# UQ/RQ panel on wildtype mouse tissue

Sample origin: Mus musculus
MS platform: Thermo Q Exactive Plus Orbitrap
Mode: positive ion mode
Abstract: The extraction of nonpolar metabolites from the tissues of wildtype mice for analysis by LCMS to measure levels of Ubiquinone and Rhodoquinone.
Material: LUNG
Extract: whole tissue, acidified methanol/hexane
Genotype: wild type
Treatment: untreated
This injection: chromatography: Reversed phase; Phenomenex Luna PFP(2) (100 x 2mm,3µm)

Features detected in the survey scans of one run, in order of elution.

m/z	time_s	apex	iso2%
994.670	390	2.5e4	-
627.605	390	2.5e4	-
987.723	390	2.5e4	-
812.636	390	2.4e4	-
750.510	390	2.4e4	-
667.398	390	2.3e4	-
975.733	390	2.3e4	-
600.611	391	5.0e4	-
787.590	391	4.0e4	-
743.416	391	3.2e4	-
753.484	391	2.9e4	-
737.471	391	2.3e4	-
621.443	391	6.8e4	-
719.469	391	2.5e4	-
888.769	391	2.5e4	-
639.612	392	6.2e4	-
842.696	392	5.0e4	-
926.674	392	4.6e4	-
820.598	392	4.5e4	-
916.699	392	3.8e4	-
796.536	392	3.6e4	-
810.574	392	3.6e4	-
748.532	392	3.3e4	-
648.465	392	3.3e4	-
789.523	392	3.2e4	-
634.646	392	3.2e4	-
890.654	392	3.1e4	-
847.621	392	3.0e4	-
705.503	392	2.9e4	-
735.568	392	2.8e4	-
924.637	392	2.7e4	-
853.597	392	2.7e4	-
661.459	392	2.6e4	-
970.722	392	2.5e4	-
627.396	392	2.4e4	-
769.618	392	2.3e4	-
960.709	392	2.3e4	-
665.453	392	6.8e4	-
858.669	392	6.8e4	-
647.473	392	6.0e4	-
861.607	392	5.3e4	-
818.476	392	5.2e4	-
837.578	392	4.5e4	-
942.726	392	4.3e4	-
793.551	392	4.1e4	-
671.468	392	3.9e4	-
916.687	392	3.8e4	-
901.676	392	3.7e4	-
995.678	392	3.4e4	-
658.511	392	3.2e4	-
899.662	392	3.1e4	-
756.556	392	3.1e4	-
605.611	392	3.1e4	-
682.644	392	2.7e4	-
751.492	392	2.7e4	-
688.519	392	2.6e4	-
609.356	392	2.6e4	-
849.583	392	2.6e4	-
975.720	392	2.5e4	-
804.602	392	2.5e4	-
927.704	393	6.3e4	-
906.650	393	3.5e4	-
797.541	393	3.1e4	-
664.627	394	3.8e4	-
672.518	394	2.6e4	-
860.767	394	3.6e4	60
834.751	395	2.6e4	-
815.536	395	2.4e4	-
925.661	397	5.4e4	-
905.626	397	4.9e4	-
839.693	397	3.8e4	-
840.709	397	3.7e4	-
813.608	397	3.7e4	-
743.437	397	3.4e4	-
675.489	397	3.3e4	-
902.682	397	3.2e4	-
827.599	397	2.8e4	-
851.565	397	2.3e4	-
647.462	397	5.5e4	-
755.564	397	2.8e4	-
636.587	398	2.9e4	-
709.507	399	5.5e4	-
694.636	399	2.5e4	-
855.651	400	5.7e4	-
839.671	400	3.3e4	-
942.734	400	2.9e4	-
902.662	400	2.9e4	-
675.503	400	2.7e4	-
682.646	400	2.6e4	-
789.580	400	2.3e4	-
723.487	400	3.3e4	-
950.819	400	2.5e4	-
777.582	400	2.4e4	-
671.462	401	3.2e4	-
834.587	401	2.7e4	-
968.658	401	2.5e4	-
927.695	402	5.6e4	-
647.473	402	5.6e4	-
973.752	402	5.5e4	-
925.692	402	5.4e4	-
963.723	402	4.7e4	-
953.725	402	4.6e4	-
814.653	402	3.9e4	-
942.716	402	3.5e4	-
721.489	402	3.5e4	-
675.484	402	3.5e4	-
788.607	402	3.1e4	-
969.702	402	3.0e4	-
989.725	402	2.5e4	-
825.580	402	2.4e4	-
735.568	402	2.3e4	-
639.352	402	4.7e4	-
743.419	402	3.2e4	-
667.407	402	2.6e4	-
926.800	403	3.3e4	-
950.635	403	2.5e4	-
649.433	404	4.6e4	-
796.644	404	3.4e4	-
932.769	404	2.8e4	-
789.531	404	2.3e4	-
633.442	405	2.5e4	-
602.511	405	5.3e4	-
899.726	406	6.4e4	-
926.702	406	4.7e4	-
928.699	406	4.5e4	-
679.463	406	4.4e4	-
799.564	406	4.2e4	-
602.594	406	3.4e4	-
965.718	406	3.4e4	-
851.578	406	3.3e4	-
840.685	406	3.0e4	-
758.444	406	2.8e4	-
688.524	406	2.5e4	-
916.686	406	2.5e4	-
652.446	406	2.5e4	-
737.484	406	2.5e4	-
927.247	406	2.3e4	-
783.616	406	2.3e4	-
624.581	406	2.3e4	-
857.648	407	4.7e4	-
929.692	407	4.4e4	-
963.713	407	3.6e4	-
650.434	407	2.9e4	-
755.562	407	2.8e4	-
637.396	407	2.6e4	-
644.372	407	2.6e4	-
855.610	407	2.4e4	-
862.625	408	2.4e4	-
761.581	408	2.3e4	-
855.729	410	5.1e4	-
822.773	411	4.0e4	-
850.790	411	3.8e4	-
605.616	411	2.9e4	-
827.727	412	6.9e4	-
649.439	412	6.2e4	-
924.740	412	6.0e4	-
931.678	412	5.5e4	-
929.702	412	5.5e4	-
616.623	412	4.7e4	-
861.632	412	4.6e4	-
837.582	412	4.6e4	-
952.676	412	4.4e4	-
853.174	412	4.4e4	85
829.607	412	3.2e4	-
968.651	412	3.2e4	-
751.494	412	3.0e4	-
873.733	412	2.9e4	-
823.581	412	2.9e4	-
981.685	412	2.8e4	-
905.584	412	2.8e4	-
797.526	412	2.7e4	-
763.511	412	2.5e4	-
749.532	412	2.5e4	-
703.504	412	2.5e4	-
657.515	412	2.4e4	-
651.448	412	2.4e4	-
820.600	412	3.8e4	-
828.709	412	3.6e4	-
813.628	412	3.5e4	-
743.417	412	3.0e4	-
902.667	412	2.8e4	-
862.606	412	2.4e4	-
834.568	412	2.3e4	-
888.763	413	2.5e4	-
828.731	413	3.7e4	-
827.705	414	5.3e4	-
811.591	414	3.9e4	-
979.685	414	2.9e4	-
949.685	415	5.5e4	-
899.697	415	5.2e4	-
785.581	415	4.7e4	-
953.704	415	4.6e4	-
926.674	415	4.5e4	-
813.618	415	4.4e4	-
645.452	415	3.6e4	-
679.461	415	3.5e4	-
888.746	415	3.3e4	-
930.704	415	3.3e4	-
661.443	415	3.0e4	-
666.463	415	2.7e4	-
